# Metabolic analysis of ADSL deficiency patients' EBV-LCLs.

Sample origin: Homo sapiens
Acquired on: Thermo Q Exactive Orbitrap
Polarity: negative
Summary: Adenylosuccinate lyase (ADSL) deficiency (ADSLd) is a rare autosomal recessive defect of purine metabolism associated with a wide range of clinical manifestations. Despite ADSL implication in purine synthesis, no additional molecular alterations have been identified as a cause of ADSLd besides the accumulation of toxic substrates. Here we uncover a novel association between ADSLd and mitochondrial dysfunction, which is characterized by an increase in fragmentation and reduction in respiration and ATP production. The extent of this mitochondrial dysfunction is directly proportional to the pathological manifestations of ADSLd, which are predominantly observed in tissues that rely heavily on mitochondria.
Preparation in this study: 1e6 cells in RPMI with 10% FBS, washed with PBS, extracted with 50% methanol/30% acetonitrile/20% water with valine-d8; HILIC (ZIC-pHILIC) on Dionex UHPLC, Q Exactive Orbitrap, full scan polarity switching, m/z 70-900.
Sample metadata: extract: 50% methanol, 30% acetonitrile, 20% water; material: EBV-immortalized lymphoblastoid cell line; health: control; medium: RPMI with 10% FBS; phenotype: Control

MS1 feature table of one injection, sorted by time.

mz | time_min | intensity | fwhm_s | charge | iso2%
198.918 | 12.22 | 8.7e5 | 33 | - | -
96.981 | 12.22 | 5.2e5 | 6 | - | -
75.009 | 12.22 | 2.3e5 | 129 | - | -
194.920 | 12.22 | 2.2e5 | 10 | - | -
176.943 | 12.22 | 2.1e5 | 23 | - | -
194.958 | 12.22 | 1.9e5 | 20 | - | -
292.907 | 12.22 | 1.3e5 | 24 | - | -
232.903 | 12.22 | 1.2e5 | 11 | - | -
176.911 | 12.22 | 1.1e5 | 14 | - | -
307.080 | 12.22 | 7.1e4 | 25 | - | -
488.878 | 12.24 | 8.9e5 | 29 | - | -
194.976 | 12.24 | 2.8e5 | 18 | - | -
182.997 | 12.24 | 2.2e5 | 11 | - | -
330.871 | 12.24 | 2.1e5 | 16 | - | -
176.951 | 12.24 | 1.4e5 | 19 | - | -
185.902 | 12.24 | 1.3e5 | 16 | - | -
176.960 | 12.24 | 1.2e5 | 14 | - | -
96.979 | 12.27 | 9.2e5 | 9 | - | -
114.056 | 12.27 | 8.5e5 | 34 | - | -
180.952 | 12.27 | 6.8e5 | 50 | - | -
80.965 | 12.27 | 3.8e5 | 16 | - | -
232.894 | 12.27 | 2.9e5 | 33 | - | -
96.952 | 12.27 | 1.3e5 | 9 | - | -
164.083 | 12.27 | 1.3e5 | 5 | - | -
194.934 | 12.27 | 1.3e5 | 21 | - | -
392.906 | 12.27 | 1.2e5 | 9 | - | -
97.048 | 12.27 | 1.2e5 | 21 | - | -
610.801 | 12.29 | 8.1e5 | 29 | - | -
152.927 | 12.29 | 7.2e5 | 57 | - | -
356.862 | 12.29 | 2.4e5 | 18 | - | -
474.813 | 12.29 | 2.1e5 | 15 | - | -
96.995 | 12.29 | 1.7e5 | 18 | - | -
256.918 | 12.29 | 1.4e5 | 18 | - | -
572.791 | 12.29 | 1.0e5 | 19 | - | -
314.881 | 12.31 | 7.0e5 | 30 | - | -
394.847 | 12.31 | 5.4e5 | 18 | - | -
256.910 | 12.31 | 2.6e5 | 18 | - | -
434.865 | 12.31 | 2.4e5 | 54 | - | -
632.783 | 12.31 | 1.9e5 | 13 | - | -
272.924 | 12.31 | 1.9e5 | 23 | - | -
96.985 | 12.31 | 1.6e5 | 10 | - | -
171.848 | 12.31 | 1.6e5 | 10 | - | -
308.058 | 12.33 | 4.9e5 | 29 | - | -
432.857 | 12.33 | 2.5e5 | 28 | - | -
189.052 | 12.33 | 2.0e5 | 8 | - | -
116.035 | 12.33 | 1.9e5 | 93 | - | -
234.914 | 12.33 | 1.9e5 | 38 | - | -
652.758 | 12.33 | 1.5e5 | 8 | - | -
406.035 | 12.33 | 1.5e5 | 21 | - | -
543.031 | 12.33 | 1.4e5 | 6 | - | -
156.936 | 12.33 | 1.3e5 | 11 | - | -
415.846 | 12.33 | 1.2e5 | 23 | - | -
428.848 | 12.33 | 1.1e5 | 15 | - | -
325.875 | 12.33 | 1.0e5 | 11 | - | -
96.980 | 12.35 | 7.8e5 | 5 | - | -
80.965 | 12.35 | 3.3e5 | 308 | - | -
255.913 | 12.35 | 3.0e5 | 25 | - | -
352.891 | 12.35 | 2.3e5 | 23 | - | -
526.825 | 12.35 | 1.1e5 | 6 | - | -
336.877 | 12.35 | 1.1e5 | 16 | - | -
176.913 | 12.35 | 1.1e5 | 13 | - | -
176.961 | 12.35 | 1.0e5 | 14 | - | -
194.962 | 12.35 | 9.3e4 | 8 | - | -
145.062 | 12.37 | 2.2e5 | 29 | - | -
364.945 | 12.37 | 1.7e5 | 9 | - | -
276.895 | 12.37 | 1.6e5 | 11 | - | -
510.860 | 12.39 | 7.4e5 | 37 | - | -
175.947 | 12.39 | 4.1e5 | 37 | - | -
630.819 | 12.39 | 3.3e5 | 50 | - | -
534.806 | 12.39 | 3.0e5 | 18 | - | -
706.814 | 12.39 | 2.9e5 | 23 | - | -
454.839 | 12.39 | 2.0e5 | 29 | - | -
85.004 | 12.39 | 1.6e5 | 11 | - | -
436.828 | 12.39 | 1.3e5 | 16 | - | -
296.870 | 12.39 | 1.2e5 | 18 | - | -
194.969 | 12.39 | 1.1e5 | 20 | - | -
113.036 | 12.39 | 1.0e5 | 14 | - | -
196.098 | 12.39 | 9.9e4 | 14 | - | -
767.775 | 12.39 | 9.7e4 | 10 | - | -
404.054 | 12.39 | 9.1e4 | 23 | - | -
252.925 | 12.41 | 2.4e5 | 44 | - | -
535.038 | 12.41 | 2.1e5 | 8 | - | -
176.928 | 12.41 | 1.8e5 | 13 | - | -
125.900 | 12.41 | 1.6e5 | 8 | - | -
92.022 | 12.41 | 1.4e5 | 28 | - | -
414.887 | 12.41 | 1.1e5 | 5 | - | -
220.900 | 12.41 | 9.8e4 | 16 | - | -
241.012 | 12.43 | 2.8e5 | 11 | - | -
338.989 | 12.43 | 1.5e5 | 11 | - | -
826.773 | 12.43 | 1.1e5 | 27 | - | -
88.004 | 12.43 | 1.0e5 | 211 | - | -
194.869 | 12.43 | 9.8e4 | 15 | - | -
332.891 | 12.43 | 7.6e4 | 21 | - | -
387.011 | 12.46 | 1.3e5 | 14 | - | -
482.103 | 12.46 | 1.2e5 | 8 | - | -
298.047 | 12.46 | 1.0e5 | 13 | - | -
223.134 | 12.46 | 9.9e4 | 9 | - | -
218.933 | 12.46 | 8.0e4 | 24 | - | -
96.973 | 12.48 | 7.9e5 | 18 | 1 | 23
199.134 | 12.48 | 9.1e4 | 8 | - | -
174.041 | 12.48 | 8.2e4 | 20 | - | -
144.030 | 12.48 | 7.0e4 | 20 | - | -
282.021 | 12.50 | 9.1e5 | 10 | 2 | -
141.092 | 12.50 | 1.3e5 | 332 | - | -
323.029 | 12.50 | 1.2e5 | 9 | - | -
223.029 | 12.50 | 1.0e5 | 23 | - | -
103.004 | 12.50 | 1.0e5 | 8 | - | -
761.003 | 12.50 | 9.4e4 | 6 | - | -
289.033 | 12.52 | 4.8e5 | 11 | - | -
402.996 | 12.52 | 4.3e5 | 9 | - | -
587.031 | 12.52 | 2.8e5 | 9 | - | -
685.008 | 12.52 | 2.2e5 | 10 | - | -
782.985 | 12.52 | 1.2e5 | 5 | - | -
294.906 | 12.52 | 8.9e4 | 15 | - | -
146.046 | 12.54 | 4.0e5 | 53 | - | -
663.026 | 12.54 | 2.1e5 | 10 | 1 | -
131.046 | 12.54 | 1.3e5 | 10 | - | -
176.928 | 12.54 | 1.2e5 | 13 | - | -
125.900 | 12.56 | 1.8e5 | 15 | - | -
122.033 | 12.56 | 1.0e5 | 19 | - | -
172.142 | 12.56 | 8.6e4 | 44 | - | -
145.014 | 12.56 | 6.9e4 | 13 | - | -
289.116 | 12.58 | 4.3e5 | 9 | - | -
161.046 | 12.58 | 2.1e5 | 113 | - | -
132.030 | 12.58 | 2.0e5 | 23 | - | -
241.218 | 12.58 | 6.9e4 | 50 | - | -
96.979 | 12.60 | 3.9e5 | 14 | - | -
143.071 | 12.60 | 3.1e5 | 684 | - | -
175.036 | 12.60 | 1.8e5 | 10 | - | -
387.093 | 12.60 | 9.2e4 | 9 | - | -
93.019 | 12.60 | 8.1e4 | 9 | - | -
284.268 | 12.60 | 7.9e4 | 15 | - | -
213.186 | 12.60 | 7.7e4 | 47 | - | -
169.066 | 12.60 | 6.7e4 | 11 | - | -
129.092 | 12.62 | 6.5e5 | 64 | - | -
75.009 | 12.62 | 2.3e5 | 101 | - | -
220.046 | 12.62 | 1.5e5 | 10 | - | -
184.002 | 12.62 | 1.3e5 | 9 | - | -
96.982 | 12.62 | 8.2e4 | 18 | - | -
253.145 | 12.62 | 7.4e4 | 25 | - | -
239.129 | 12.62 | 7.4e4 | 26 | - | -
85.013 | 12.62 | 7.0e4 | 11 | - | -
428.847 | 12.62 | 6.1e4 | 9 | - | -
619.827 | 12.62 | 5.9e4 | 9 | - | -
98.967 | 12.64 | 2.2e5 | 40 | - | -
176.944 | 12.64 | 1.6e5 | 5 | - | -
460.028 | 12.64 | 1.1e5 | 9 | - | -
215.002 | 12.64 | 6.8e4 | 10 | - | -
125.900 | 12.66 | 1.8e5 | 33 | - | -
211.134 | 12.66 | 1.2e5 | 160 | - | -
194.869 | 12.66 | 9.1e4 | 14 | - | -
180.522 | 12.66 | 8.6e4 | 8 | - | -
119.035 | 12.66 | 8.4e4 | 289 | - | -
219.164 | 12.66 | 8.2e4 | 10 | - | -
210.992 | 12.66 | 7.5e4 | 13 | - | -
196.933 | 12.66 | 7.4e4 | 15 | - | -
125.061 | 12.66 | 6.6e4 | 16 | - | -
196.929 | 12.68 | 1.4e5 | 28 | - | -
137.001 | 12.68 | 5.8e4 | 14 | - | -
425.081 | 12.71 | 4.5e5 | 10 | 1 | -
87.009 | 12.71 | 3.7e5 | 11 | - | -
216.981 | 12.71 | 2.6e5 | 90 | - | -
176.944 | 12.71 | 1.4e5 | 8 | - | -
523.058 | 12.71 | 6.9e4 | 6 | - | -
179.884 | 12.71 | 6.3e4 | 16 | - | -
127.015 | 12.71 | 5.9e4 | 11 | - | -
532.842 | 12.73 | 3.0e5 | 44 | - | -
98.956 | 12.73 | 2.6e5 | 29 | - | -
198.992 | 12.73 | 1.5e5 | 33 | - | -
294.872 | 12.73 | 1.3e5 | 14 | - | -
123.057 | 12.73 | 7.3e4 | 49 | - | -
168.050 | 12.73 | 6.6e4 | 113 | - | -
103.059 | 12.73 | 6.2e4 | 16 | - | -
95.976 | 12.73 | 6.1e4 | 29 | - | -
752.741 | 12.73 | 6.0e4 | 10 | - | -
185.082 | 12.75 | 1.7e5 | 330 | - | -
319.044 | 12.75 | 1.5e5 | 16 | - | -
144.067 | 12.75 | 9.1e4 | 316 | - | -
72.009 | 12.75 | 6.3e4 | 25 | - | -
149.009 | 12.77 | 1.0e5 | 15 | - | -
750.778 | 12.77 | 8.6e4 | 18 | - | -
205.160 | 12.77 | 8.1e4 | 160 | - | -
307.081 | 12.77 | 6.6e4 | 10 | - | -
357.000 | 12.79 | 2.3e5 | 9 | - | -
176.944 | 12.79 | 9.1e4 | 9 | - | -
141.067 | 12.79 | 8.5e4 | 232 | - | -
185.118 | 12.79 | 7.6e4 | 14 | - | -
170.102 | 12.79 | 6.4e4 | 14 | - | -
174.041 | 12.79 | 6.1e4 | 13 | - | -
126.056 | 12.79 | 6.0e4 | 15 | - | -
259.023 | 12.81 | 8.6e5 | 9 | 1 | -
114.056 | 12.81 | 6.9e5 | 16 | - | -
336.888 | 12.81 | 2.8e5 | 64 | - | -
652.802 | 12.81 | 1.4e5 | 25 | - | -
99.009 | 12.81 | 1.0e5 | 119 | - | -
219.185 | 12.81 | 9.3e4 | 43 | - | -
548.808 | 12.81 | 6.9e4 | 8 | - | -
108.022 | 12.81 | 6.2e4 | 20 | - | -
178.884 | 12.83 | 4.6e5 | 26 | - | -
96.966 | 12.83 | 2.8e5 | 5 | - | -
500.973 | 12.83 | 2.6e5 | 11 | - | -
96.967 | 12.83 | 2.3e5 | 28 | - | -
201.990 | 12.83 | 2.1e5 | 47 | - | -
275.089 | 12.83 | 2.0e5 | 9 | - | -
202.982 | 12.83 | 1.4e5 | 31 | - | -
480.984 | 12.83 | 8.9e4 | 14 | - | -
323.029 | 12.83 | 8.4e4 | 10 | - | -
158.046 | 12.83 | 5.8e4 | 24 | - | -
198.893 | 12.85 | 2.3e5 | 31 | - | -
354.839 | 12.85 | 9.0e4 | 21 | - | -
125.024 | 12.85 | 7.8e4 | 23 | - | -
167.058 | 12.85 | 6.8e4 | 42 | - | -
102.020 | 12.85 | 6.4e4 | 67 | - | -
140.986 | 12.85 | 6.3e4 | 54 | - | -
197.895 | 12.87 | 8.9e5 | 31 | 1 | -
194.900 | 12.87 | 4.2e5 | 34 | - | -
424.978 | 12.87 | 1.1e5 | 14 | - | -
220.900 | 12.87 | 1.1e5 | 62 | - | -
231.051 | 12.87 | 6.1e4 | 8 | - | -
170.997 | 12.89 | 6.4e5 | 64 | - | -
123.902 | 12.89 | 5.0e5 | 14 | - | -
298.963 | 12.89 | 3.4e5 | 36 | - | -
238.911 | 12.89 | 2.4e5 | 114 | - | -
554.824 | 12.89 | 1.8e5 | 25 | - | -
742.070 | 12.89 | 1.2e5 | 13 | - | -
186.954 | 12.89 | 1.1e5 | 10 | - | -
303.084 | 12.89 | 1.0e5 | 8 | - | -
309.507 | 12.89 | 8.0e4 | 10 | - | -
138.971 | 12.92 | 5.1e5 | 10 | - | -
199.007 | 12.92 | 2.1e5 | 45 | - | -
150.971 | 12.92 | 1.9e5 | 11 | - | -
282.953 | 12.92 | 1.0e5 | 10 | - | -
94.993 | 12.92 | 6.9e4 | 19 | - | -
128.072 | 12.92 | 6.6e4 | 16 | - | -
261.073 | 12.92 | 6.4e4 | 6 | - | -
187.025 | 12.92 | 6.4e4 | 13 | - | -
674.783 | 12.92 | 6.3e4 | 20 | - | -
102.056 | 12.94 | 8.5e5 | 10 | - | -
282.963 | 12.94 | 3.1e5 | 11 | - | -
386.980 | 12.94 | 7.8e4 | 9 | - | -
137.024 | 12.94 | 7.4e4 | 91 | - | -
180.067 | 12.94 | 6.8e4 | 25 | - | -
598.788 | 12.94 | 6.0e4 | 14 | - | -
576.806 | 12.96 | 8.5e4 | 29 | - | -
254.876 | 12.96 | 5.9e4 | 65 | - | -
129.092 | 12.98 | 5.6e5 | 5 | - | -
456.847 | 12.98 | 1.4e5 | 29 | - | -
188.953 | 12.98 | 1.3e5 | 10 | - | -
219.164 | 12.98 | 9.9e4 | 29 | - | -
180.981 | 12.98 | 6.9e4 | 28 | - | -
125.900 | 13.00 | 1.7e5 | 18 | - | -
173.046 | 13.00 | 8.8e4 | 141 | - | -
478.829 | 13.00 | 8.7e4 | 19 | - | -
219.209 | 13.00 | 5.8e4 | 25 | - | -
209.030 | 13.02 | 1.2e5 | 15 | - | -
271.058 | 13.04 | 9.5e4 | 11 | - | -
221.150 | 13.04 | 7.6e4 | 23 | - | -
527.956 | 13.06 | 6.5e5 | 23 | 1 | 18
289.068 | 13.06 | 3.8e5 | 10 | - | -
625.948 | 13.06 | 1.3e5 | 19 | - | -
387.046 | 13.06 | 1.2e5 | 9 | - | -
263.977 | 13.06 | 9.0e4 | 9 | - | -
549.956 | 13.06 | 6.3e4 | 8 | - | -
171.031 | 13.06 | 6.1e4 | 28 | - | -
102.056 | 13.08 | 7.8e5 | 14 | - | -
603.967 | 13.08 | 1.5e5 | 19 | - | -
186.965 | 13.11 | 3.8e5 | 10 | - | -
80.917 | 13.11 | 2.0e5 | 40 | - | -
228.921 | 13.11 | 2.0e5 | 11 | - | -
213.078 | 13.11 | 9.5e4 | 317 | - | -
264.475 | 13.11 | 6.8e4 | 14 | - | -
263.476 | 13.13 | 3.7e5 | 20 | - | -
236.024 | 13.13 | 1.0e5 | 8 | - | -
371.539 | 13.15 | 5.5e5 | 10 | 2 | -
744.086 | 13.15 | 1.9e5 | 10 | 1 | -
527.974 | 13.15 | 1.5e5 | 18 | - | -
95.025 | 13.15 | 9.2e4 | 260 | - | -
402.012 | 13.17 | 7.6e5 | 15 | 1 | -
274.873 | 13.17 | 6.6e5 | 25 | - | -
129.092 | 13.17 | 5.6e5 | 16 | - | -
98.025 | 13.17 | 4.6e5 | 15 | - | -
134.895 | 13.17 | 3.7e5 | 8 | - | -
588.076 | 13.17 | 2.1e5 | 11 | - | -
117.929 | 13.17 | 1.9e5 | 5 | - | -
192.911 | 13.17 | 1.9e5 | 6 | - | -
284.911 | 13.17 | 1.6e5 | 11 | - | -
180.842 | 13.17 | 1.5e5 | 6 | - | -
196.903 | 13.17 | 1.3e5 | 6 | - | -
352.851 | 13.17 | 1.3e5 | 33 | - | -
173.082 | 13.17 | 1.1e5 | 252 | - | -
543.937 | 13.17 | 8.2e4 | 15 | - | -
275.872 | 13.17 | 7.9e4 | 23 | - | -
281.070 | 13.17 | 6.4e4 | 6 | - | -
201.041 | 13.17 | 6.4e4 | 53 | - | -
196.976 | 13.17 | 6.4e4 | 49 | - | -
149.061 | 13.17 | 6.1e4 | 14 | - | -
633.128 | 13.19 | 8.9e4 | 9 | - | -
306.067 | 13.19 | 8.5e4 | 8 | - | -
111.009 | 13.21 | 7.4e5 | 5 | - | -
153.982 | 13.21 | 1.4e5 | 9 | - | -
94.993 | 13.21 | 9.1e4 | 14 | - | -
100.004 | 13.21 | 6.3e4 | 90 | - | -
270.926 | 13.23 | 7.1e4 | 6 | - | -
269.213 | 13.23 | 6.0e4 | 55 | - | -
98.956 | 13.25 | 3.3e5 | 9 | - | -
118.942 | 13.25 | 2.8e5 | 10 | - | -
194.928 | 13.25 | 1.2e5 | 5 | - | -
282.954 | 13.25 | 1.1e5 | 8 | - | -
336.878 | 13.25 | 8.8e4 | 8 | - | -
220.976 | 13.25 | 8.7e4 | 44 | - | -
314.896 | 13.25 | 7.6e4 | 9 | - | -
238.901 | 13.25 | 7.1e4 | 10 | - | -
158.935 | 13.25 | 7.1e4 | 13 | - | -
545.173 | 13.25 | 5.9e4 | 9 | - | -
85.030 | 13.27 | 9.2e5 | 14 | 1 | -
166.975 | 13.27 | 5.4e5 | 9 | - | -
136.963 | 13.27 | 2.4e5 | 9 | - | -
174.937 | 13.27 | 1.9e5 | 9 | - | -
216.919 | 13.27 | 1.6e5 | 11 | - | -
125.900 | 13.27 | 1.6e5 | 9 | - | -
254.904 | 13.27 | 6.1e4 | 6 | - | -
261.073 | 13.30 | 1.6e5 | 10 | - | -
244.953 | 13.30 | 8.7e4 | 8 | - | -
266.901 | 13.30 | 8.0e4 | 11 | - | -
229.047 | 13.32 | 6.0e4 | 6 | - | -
115.040 | 13.34 | 5.2e5 | 50 | - | -
247.057 | 13.34 | 2.9e5 | 9 | - | -
98.967 | 13.34 | 1.9e5 | 16 | - | -
96.977 | 13.36 | 1.8e5 | 15 | - | -
193.035 | 13.36 | 6.2e4 | 32 | - | -
101.024 | 13.38 | 4.7e5 | 30 | - | -
94.993 | 13.38 | 1.1e5 | 10 | - | -
215.056 | 13.38 | 1.0e5 | 76 | - | -
197.895 | 13.40 | 8.1e5 | 5 | - | -
102.056 | 13.40 | 7.9e5 | 29 | - | -
118.952 | 13.40 | 6.6e5 | 28 | - | -
136.962 | 13.40 | 6.2e5 | 16 | - | -
98.025 | 13.40 | 4.6e5 | 10 | - | -
158.944 | 13.40 | 3.7e5 | 191 | - | -
194.901 | 13.40 | 3.6e5 | 4 | - | -
134.895 | 13.40 | 1.9e5 | 9 | - | -
178.844 | 13.40 | 1.3e5 | 8 | - | -
203.056 | 13.40 | 9.7e4 | 24 | - | -
194.082 | 13.40 | 9.3e4 | 171 | - | -
187.025 | 13.40 | 8.6e4 | 16 | - | -
163.025 | 13.40 | 6.2e4 | 46 | - | -
141.019 | 13.40 | 5.8e4 | 86 | - | -
172.025 | 13.42 | 8.1e4 | 68 | - | -
184.976 | 13.42 | 7.7e4 | 10 | - | -
219.051 | 13.42 | 6.5e4 | 27 | - | -
233.067 | 13.42 | 6.2e4 | 15 | - | -
199.098 | 13.42 | 6.0e4 | 234 | - | -
78.919 | 13.44 | 2.5e5 | 38 | - | -
252.884 | 13.44 | 1.7e5 | 43 | - | -
125.900 | 13.46 | 1.4e5 | 9 | - | -
129.092 | 13.49 | 5.6e5 | 14 | - | -
254.882 | 13.49 | 1.8e5 | 59 | - | -
159.066 | 13.49 | 1.4e5 | 303 | - | -
184.062 | 13.49 | 1.0e5 | 52 | - | -
147.030 | 13.53 | 3.7e5 | 74 | - | -
290.968 | 13.53 | 1.5e5 | 10 | - | -
166.023 | 13.53 | 7.3e4 | 69 | - | -
189.041 | 13.55 | 1.7e5 | 19 | - | -
380.852 | 13.55 | 1.0e5 | 43 | - | -
219.186 | 13.55 | 9.6e4 | 90 | - | -
177.041 | 13.55 | 6.6e4 | 46 | - | -
98.025 | 13.57 | 4.2e5 | 6 | - | -
260.893 | 13.57 | 2.1e5 | 108 | - | -
358.870 | 13.57 | 1.2e5 | 42 | - | -
142.051 | 13.59 | 3.2e5 | 359 | - | -
87.009 | 13.59 | 3.2e5 | 42 | - | -
140.072 | 13.59 | 1.2e5 | 84 | - | -
201.077 | 13.59 | 9.1e4 | 58 | - | -
129.056 | 13.61 | 4.1e5 | 277 | - | -
96.977 | 13.63 | 2.3e5 | 18 | - | -
604.072 | 13.63 | 1.6e5 | 10 | - | -
118.918 | 13.63 | 1.2e5 | 15 | - | -
191.011 | 13.63 | 9.8e4 | 14 | - | -
200.953 | 13.63 | 8.3e4 | 13 | - | -
240.144 | 13.63 | 5.9e4 | 207 | - | -
121.030 | 13.66 | 9.0e5 | 151 | - | -
101.025 | 13.66 | 4.8e5 | 76 | - | -
175.025 | 13.66 | 2.8e5 | 15 | - | -
139.023 | 13.66 | 6.8e4 | 291 | - | -
111.009 | 13.68 | 5.9e5 | 22 | 1 | -
98.025 | 13.68 | 4.2e5 | 9 | - | -
205.035 | 13.68 | 3.1e5 | 12 | - | -
175.061 | 13.68 | 2.0e5 | 96 | - | -
141.056 | 13.68 | 6.9e4 | 107 | - | -
96.977 | 13.70 | 2.2e5 | 10 | - | -
207.103 | 13.70 | 7.4e4 | 279 | - | -
229.072 | 13.70 | 6.8e4 | 54 | - | -
294.868 | 13.70 | 5.9e4 | 38 | - | -
442.018 | 13.72 | 3.2e5 | 23 | 1 | -
134.047 | 13.74 | 5.2e5 | 40 | - | -
80.012 | 13.74 | 3.7e5 | 26 | - | -
96.978 | 13.74 | 2.1e5 | 5 | - | -
96.960 | 13.76 | 3.1e5 | 5 | - | -
157.051 | 13.76 | 1.5e5 | 330 | - | -
251.962 | 13.76 | 1.2e5 | 22 | - | -
